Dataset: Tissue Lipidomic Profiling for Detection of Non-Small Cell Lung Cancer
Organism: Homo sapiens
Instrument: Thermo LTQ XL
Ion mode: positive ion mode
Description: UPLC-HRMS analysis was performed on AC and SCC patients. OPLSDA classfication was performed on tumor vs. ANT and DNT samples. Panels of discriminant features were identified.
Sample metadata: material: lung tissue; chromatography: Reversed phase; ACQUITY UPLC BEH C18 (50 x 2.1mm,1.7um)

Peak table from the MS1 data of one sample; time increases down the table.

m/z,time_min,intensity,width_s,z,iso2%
541.538,6.14,1.9e6,20,-,-
783.475,6.14,1.8e6,7,-,-
195.890,6.14,1.8e6,16,-,-
716.559,6.14,1.4e6,20,-,-
787.582,6.14,1.3e6,11,-,-
339.345,6.14,1.3e6,13,-,-
804.550,6.16,2.7e6,18,-,-
721.583,6.16,1.7e6,21,-,-
613.520,6.16,1.3e6,25,-,-
734.101,6.16,8.3e5,8,-,-
757.531,6.20,1.7e6,15,-,-
732.008,6.22,1.9e6,17,-,-
805.554,6.22,1.4e6,15,-,-
726.559,6.22,7.3e5,6,-,-
183.386,6.24,1.7e6,18,-,-
589.518,6.24,1.6e6,15,-,-
767.534,6.24,1.5e6,10,-,-
732.025,6.24,1.5e6,17,-,-
202.143,6.24,1.1e6,9,-,-
928.589,6.26,4.0e6,12,1,-
183.136,6.26,3.7e6,15,-,-
754.573,6.26,2.6e6,15,1,-
755.538,6.26,2.1e6,10,-,-
739.526,6.26,1.6e6,19,-,-
925.269,6.26,1.4e6,8,-,-
769.593,6.28,2.3e6,8,-,-
733.082,6.28,1.7e6,21,-,-
754.535,6.31,2.5e6,15,-,-
788.539,6.31,1.7e6,16,-,-
661.527,6.35,1.9e6,24,-,-
816.590,6.37,3.8e6,20,1,-
763.584,6.38,2.3e6,15,-,-
780.552,6.40,5.2e6,26,-,-
189.890,6.40,2.8e6,24,-,-
280.263,6.40,7.9e5,9,-,-
189.639,6.42,7.6e6,22,-,-
757.992,6.42,4.7e6,22,-,-
778.557,6.42,1.3e6,15,-,-
758.681,6.44,3.8e6,9,-,-
758.012,6.44,3.7e6,17,-,-
190.141,6.44,8.3e5,13,-,-
651.534,6.46,6.1e6,29,-,-
840.573,6.46,5.3e6,14,1,-
759.128,6.46,3.9e6,21,1,-
731.599,6.46,1.1e6,10,-,-
759.630,6.48,6.1e6,14,-,-
823.546,6.48,1.6e6,13,-,-
781.554,6.50,2.7e6,19,-,-
820.582,6.50,2.4e6,13,1,-
759.012,6.50,1.8e6,14,-,-
682.561,6.53,2.7e6,23,1,-
652.537,6.53,2.5e6,28,-,-
664.490,6.53,1.2e6,13,-,-
783.994,6.53,1.1e6,10,-,-
196.143,6.57,2.2e6,38,-,-
710.509,6.57,1.4e6,17,-,-
785.175,6.57,1.1e6,21,3,-
736.511,6.58,2.6e6,16,-,-
785.191,6.58,1.3e6,8,-,-
196.394,6.58,1.0e6,38,-,-
842.587,6.60,1.2e6,41,-,-
387.289,6.60,6.2e5,13,-,-
783.981,6.62,1.4e6,24,-,-
856.582,6.62,1.4e6,23,-,-
599.503,6.64,3.6e6,13,1,-
100.509,6.64,3.1e6,24,-,-
725.526,6.64,2.5e6,18,-,-
630.543,6.64,1.4e6,31,-,-
100.620,6.64,1.4e6,7,-,-
781.621,6.64,1.4e6,27,-,-
821.617,6.64,1.2e6,14,-,-
771.573,6.64,1.2e6,13,-,-
383.331,6.64,8.3e5,6,-,-
759.002,6.66,9.8e5,10,-,-
176.395,6.66,8.0e5,8,-,-
842.628,6.68,3.8e6,16,1,-
645.545,6.68,1.5e6,13,-,-
890.572,6.70,1.8e6,16,-,-
816.620,6.70,1.3e6,13,-,-
690.507,6.72,6.4e6,31,1,-
653.548,6.72,2.1e6,33,1,-
703.638,6.72,1.9e6,23,-,-
864.636,6.72,1.7e6,15,-,-
100.620,6.72,1.6e6,7,-,-
861.619,6.72,1.6e6,35,-,-
773.530,6.72,9.1e5,11,-,-
524.503,6.75,4.8e6,15,1,-
930.604,6.75,1.6e6,24,1,-
125.000,6.78,4.8e6,35,-,-
506.493,6.78,3.9e6,13,1,-
703.510,6.80,1.8e6,17,-,-
175.891,6.80,7.3e5,29,-,-
626.522,6.84,1.7e6,14,-,-
100.620,6.84,1.2e6,20,-,-
191.891,6.84,6.6e5,11,-,-
180.136,6.84,6.5e5,16,-,-
817.577,6.86,4.0e6,38,-,-
625.518,6.86,2.4e6,36,-,-
191.641,6.86,1.3e6,18,-,-
692.513,6.86,1.1e6,23,-,-
